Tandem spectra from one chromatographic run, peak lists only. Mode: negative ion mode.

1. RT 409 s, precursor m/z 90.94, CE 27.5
91.01[100]
71.05[7]
58.93[6]
88.85[4]

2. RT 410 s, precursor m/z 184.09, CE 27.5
165.05[100]
139.09[95]
89.05[56]
141.06[55]
167.15[31]
166.38[28]
140.00[22]
155.07[21]
125.04[16]
110.98[15]
184.13[14]
136.89[13]
120.99[12]
57.01[12]

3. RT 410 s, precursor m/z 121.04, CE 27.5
120.94[100]
76.93[4]
101.03[1]
92.91[1]

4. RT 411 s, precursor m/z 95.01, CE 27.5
95.00[100]
93.91[5]

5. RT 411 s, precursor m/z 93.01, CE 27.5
92.94[100]

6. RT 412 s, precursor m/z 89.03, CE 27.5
88.92[100]
70.98[1]
58.99[1]

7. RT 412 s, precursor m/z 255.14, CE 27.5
236.89[100]
255.07[34]
245.83[16]
235.87[13]
210.89[11]
244.98[9]
234.06[5]
246.92[5]
219.13[4]

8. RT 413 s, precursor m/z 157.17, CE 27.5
157.03[100]
138.99[6]
112.93[6]
112.25[3]
129.14[2]
98.98[2]
100.84[2]
94.99[2]
113.89[1]
72.06[1]
95.97[1]
116.03[1]
125.08[1]

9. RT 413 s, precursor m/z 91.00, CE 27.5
90.96[100]
71.01[9]
59.06[4]
88.86[3]

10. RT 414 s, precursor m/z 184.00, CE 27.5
138.88[100]
89.04[93]
165.04[83]
166.04[33]
141.11[30]
124.96[22]
92.93[21]
123.00[20]
140.01[14]
96.08[13]
184.20[13]
100.90[12]
167.90[12]
154.94[11]

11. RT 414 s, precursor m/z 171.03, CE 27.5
171.06[100]
126.96[31]
153.15[23]
152.09[14]
125.12[3]
140.83[2]
154.10[2]
111.04[2]
128.21[2]
139.93[1]
112.79[1]
108.94[1]

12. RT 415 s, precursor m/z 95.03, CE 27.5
94.81[100]

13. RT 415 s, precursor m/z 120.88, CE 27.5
120.94[100]
77.06[4]
78.04[1]

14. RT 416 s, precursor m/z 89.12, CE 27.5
88.89[100]
87.93[8]

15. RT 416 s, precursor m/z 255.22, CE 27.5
236.99[100]
255.26[41]
236.05[25]
210.87[10]
245.95[9]
246.98[8]
237.99[7]
233.64[7]
238.94[6]
178.97[4]

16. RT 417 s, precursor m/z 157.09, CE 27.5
157.07[100]
113.05[8]
138.95[5]
112.14[2]
100.93[1]
137.96[1]
141.05[1]
136.96[1]
140.10[1]
128.90[1]
84.98[1]
113.94[1]
116.02[1]

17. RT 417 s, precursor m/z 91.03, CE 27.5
90.94[100]
70.94[8]
58.96[4]
89.03[3]

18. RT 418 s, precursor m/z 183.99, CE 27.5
139.09[100]
88.94[57]
164.91[31]
68.89[20]
155.11[17]
140.18[16]
99.13[13]
153.04[11]
122.83[10]
112.52[8]
73.09[7]
109.08[6]
141.10[6]
124.02[6]

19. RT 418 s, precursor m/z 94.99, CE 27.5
94.88[100]
93.97[8]

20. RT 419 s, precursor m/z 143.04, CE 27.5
143.10[100]
125.00[5]
98.85[3]
97.06[3]
99.98[1]
112.99[1]
115.92[1]
60.05[1]
124.03[1]

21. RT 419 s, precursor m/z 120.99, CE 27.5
120.96[100]
76.95[5]
93.13[1]

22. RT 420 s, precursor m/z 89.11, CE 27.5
88.93[100]
87.92[7]

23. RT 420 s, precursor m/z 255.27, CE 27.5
237.00[100]
255.19[21]
210.90[14]
246.04[11]
236.36[11]
233.89[9]
237.95[6]
246.89[5]
245.15[5]
198.38[4]

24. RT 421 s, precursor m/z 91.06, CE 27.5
90.89[100]
70.97[6]
58.98[5]
89.00[4]

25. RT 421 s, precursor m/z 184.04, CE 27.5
138.96[100]
164.98[77]
89.12[40]
141.03[27]
166.13[23]
155.14[18]
153.05[17]
91.95[15]
174.06[14]
140.13[13]
125.15[13]
111.04[13]
146.12[10]
136.75[9]

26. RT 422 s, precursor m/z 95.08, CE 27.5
94.97[100]
93.91[8]

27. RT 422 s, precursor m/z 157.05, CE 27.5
157.07[100]
113.08[6]
112.45[2]
99.06[1]
140.10[1]
100.90[1]
138.12[1]

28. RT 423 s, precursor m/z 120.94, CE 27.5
120.88[100]
77.03[2]

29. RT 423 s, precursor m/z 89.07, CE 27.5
88.93[100]

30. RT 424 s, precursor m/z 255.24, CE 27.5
236.95[100]
236.19[46]
255.07[27]
238.08[24]
210.65[15]
211.50[13]
245.94[12]
245.11[10]
192.98[10]
233.09[5]
234.78[4]

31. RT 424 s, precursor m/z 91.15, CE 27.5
90.99[100]
70.99[8]
59.00[7]
89.08[5]

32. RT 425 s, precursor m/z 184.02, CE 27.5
139.12[100]
89.03[71]
164.97[70]
69.00[23]
152.86[19]
141.17[15]
108.84[14]
91.85[13]
140.04[12]
155.04[12]
135.96[11]
97.08[10]
124.86[9]
142.10[8]

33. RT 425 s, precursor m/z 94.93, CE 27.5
94.87[100]

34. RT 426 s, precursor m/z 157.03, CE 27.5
157.09[100]
139.13[8]
138.03[2]
113.01[2]
96.98[2]
94.90[2]
126.91[2]
111.05[2]
114.18[2]
142.27[1]
128.00[1]
111.99[1]
137.05[1]
129.12[1]

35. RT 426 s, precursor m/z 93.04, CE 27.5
92.90[100]

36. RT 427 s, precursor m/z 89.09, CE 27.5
88.90[100]
87.91[7]

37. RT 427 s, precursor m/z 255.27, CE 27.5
236.86[100]
255.45[39]
245.77[32]
247.08[20]
235.94[15]
210.27[9]
237.80[9]
232.77[9]
228.37[4]

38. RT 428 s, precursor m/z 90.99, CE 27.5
90.88[100]
70.95[9]
58.99[6]
88.99[4]

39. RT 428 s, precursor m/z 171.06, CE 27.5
171.09[100]
127.09[21]
153.01[17]
151.84[5]
125.09[4]
154.31[3]
83.11[3]
98.94[3]
70.96[2]
86.66[2]
141.05[2]
97.08[1]
122.98[1]
125.85[1]

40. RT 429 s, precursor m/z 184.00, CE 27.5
89.06[100]
139.00[60]
165.14[53]
140.10[28]
166.10[17]
100.92[16]
121.16[9]
141.13[9]
167.95[8]
103.03[6]
124.96[6]
109.17[6]
155.94[5]
155.07[5]

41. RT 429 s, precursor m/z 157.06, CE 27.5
157.00[100]
139.00[7]
113.02[5]
128.81[2]
112.28[2]
113.81[2]
101.04[1]
110.92[1]
137.95[1]
139.92[1]
73.08[1]

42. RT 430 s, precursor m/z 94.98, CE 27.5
94.82[100]
64.97[1]

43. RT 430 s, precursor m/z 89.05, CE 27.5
89.01[100]
88.08[9]

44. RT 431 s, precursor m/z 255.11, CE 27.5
236.80[100]
254.80[27]
237.86[19]
245.95[16]
235.84[13]
246.86[12]

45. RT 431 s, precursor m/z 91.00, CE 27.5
90.91[100]
70.97[10]
58.96[6]
88.93[4]

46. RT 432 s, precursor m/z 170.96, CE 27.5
171.03[100]
127.03[25]
152.98[14]
126.19[4]
140.86[2]
95.19[2]
125.33[2]
74.66[2]
85.93[2]
142.54[1]
155.25[1]

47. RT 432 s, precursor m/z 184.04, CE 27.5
139.05[100]
164.98[94]
89.07[48]
167.05[19]
141.12[18]
123.01[16]
139.90[15]
124.94[12]
156.11[12]
152.97[9]
100.86[8]
108.89[6]
93.01[4]
113.04[4]

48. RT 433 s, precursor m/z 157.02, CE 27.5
157.05[100]
113.00[10]
139.01[8]
130.36[1]
128.96[1]
111.01[1]
101.96[1]

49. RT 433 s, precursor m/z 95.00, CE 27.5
94.80[100]

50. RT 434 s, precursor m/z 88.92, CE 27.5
88.91[100]
71.03[1]

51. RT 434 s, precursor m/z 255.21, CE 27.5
236.88[100]
255.05[51]
246.00[20]
235.87[10]
211.14[9]
245.25[8]
246.92[8]
238.10[5]
140.30[4]

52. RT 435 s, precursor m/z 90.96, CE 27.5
90.91[100]
70.96[8]
58.92[6]
89.02[2]

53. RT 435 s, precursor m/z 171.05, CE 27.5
171.07[100]
126.96[43]
153.09[18]
152.41[7]
109.09[3]
125.17[3]
74.70[2]
98.97[2]
143.05[2]
110.68[2]
82.55[2]

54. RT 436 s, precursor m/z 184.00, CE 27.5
139.06[100]
164.94[93]
88.89[83]
125.11[39]
69.02[29]
101.05[20]
109.15[19]
141.05[18]
165.97[15]
135.04[15]
140.19[13]
162.97[11]
137.24[11]
86.89[9]

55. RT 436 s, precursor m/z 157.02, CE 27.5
157.06[100]
113.04[7]
138.99[6]
111.09[4]
137.91[1]
98.94[1]
112.41[1]
100.95[1]
97.01[1]
87.00[1]

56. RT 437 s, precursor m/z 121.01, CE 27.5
120.90[100]
77.06[2]
92.92[1]
101.13[1]

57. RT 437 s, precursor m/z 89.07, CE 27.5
88.95[100]
58.89[1]

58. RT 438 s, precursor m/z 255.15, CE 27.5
236.89[100]
255.06[42]
235.91[36]
237.91[24]
232.74[20]
245.89[17]
244.82[17]
233.81[16]
211.02[11]
218.75[8]
235.01[7]
213.29[6]
210.35[5]
211.97[5]

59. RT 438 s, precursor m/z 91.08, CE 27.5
90.90[100]
71.02[7]
59.03[7]
88.92[4]

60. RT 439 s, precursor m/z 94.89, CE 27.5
94.95[100]
93.95[11]

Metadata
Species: Rattus norvegicus
Instrument: Thermo Q Exactive Orbitrap
Method: negative mode, reversed phase C18-PFP
Material: brain tissue
This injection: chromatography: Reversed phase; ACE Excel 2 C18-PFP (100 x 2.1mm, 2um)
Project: Cocaine administration and withdrawal
Accession: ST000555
